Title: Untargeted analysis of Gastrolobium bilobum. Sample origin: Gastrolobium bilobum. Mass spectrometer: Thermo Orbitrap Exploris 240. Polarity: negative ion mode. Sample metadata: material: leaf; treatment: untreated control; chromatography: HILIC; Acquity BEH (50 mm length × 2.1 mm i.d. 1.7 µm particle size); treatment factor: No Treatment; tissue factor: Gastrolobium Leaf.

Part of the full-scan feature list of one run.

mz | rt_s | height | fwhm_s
252.0028 | 13 | 1.6e5 | 1
420.2354 | 13 | 1.4e5 | 1
381.2319 | 13 | 1.3e5 | 1
455.2587 | 13 | 1.2e5 | 1
409.2530 | 13 | 1.1e5 | 1
449.3233 | 13 | 1.0e5 | 1
315.0514 | 13 | 8.1e4 | 1
367.2163 | 13 | 7.2e4 | 1
215.1653 | 13 | 6.1e4 | 2
205.0717 | 13 | 5.4e4 | 2
445.2303 | 13 | 5.3e4 | 1
325.1295 | 13 | 5.3e4 | 1
250.0058 | 13 | 3.9e5 | 1
211.0612 | 13 | 2.0e5 | 1
308.1212 | 13 | 1.4e5 | 1
219.9501 | 13 | 8.0e4 | 1
285.1706 | 13 | 5.4e4 | 1
151.0401 | 13 | 5.2e4 | 1
227.0231 | 13 | 5.1e4 | 1
180.0667 | 13 | 5.0e4 | 1
329.2335 | 13 | 3.5e5 | 1
267.1602 | 13 | 1.2e5 | 1
199.0976 | 13 | 1.2e5 | 1
124.9840 | 13 | 9.0e4 | 2
270.2074 | 13 | 8.3e4 | 1
254.1398 | 13 | 5.4e4 | 1
231.9167 | 13 | 4.4e4 | 1
146.9660 | 13 | 5.3e5 | 2
353.2003 | 13 | 1.4e5 | 1
159.0663 | 13 | 1.1e5 | 1
201.1497 | 13 | 9.4e4 | 1
198.0885 | 13 | 5.4e4 | 1
439.2734 | 13 | 4.9e4 | 1
404.1926 | 14 | 3.7e5 | 1
257.1758 | 14 | 3.6e5 | 1
349.2095 | 14 | 2.1e5 | 1
366.1994 | 14 | 2.0e5 | 1
115.0149 | 14 | 1.8e5 | 1
455.1899 | 14 | 1.3e5 | 1
141.0921 | 14 | 1.2e5 | 1
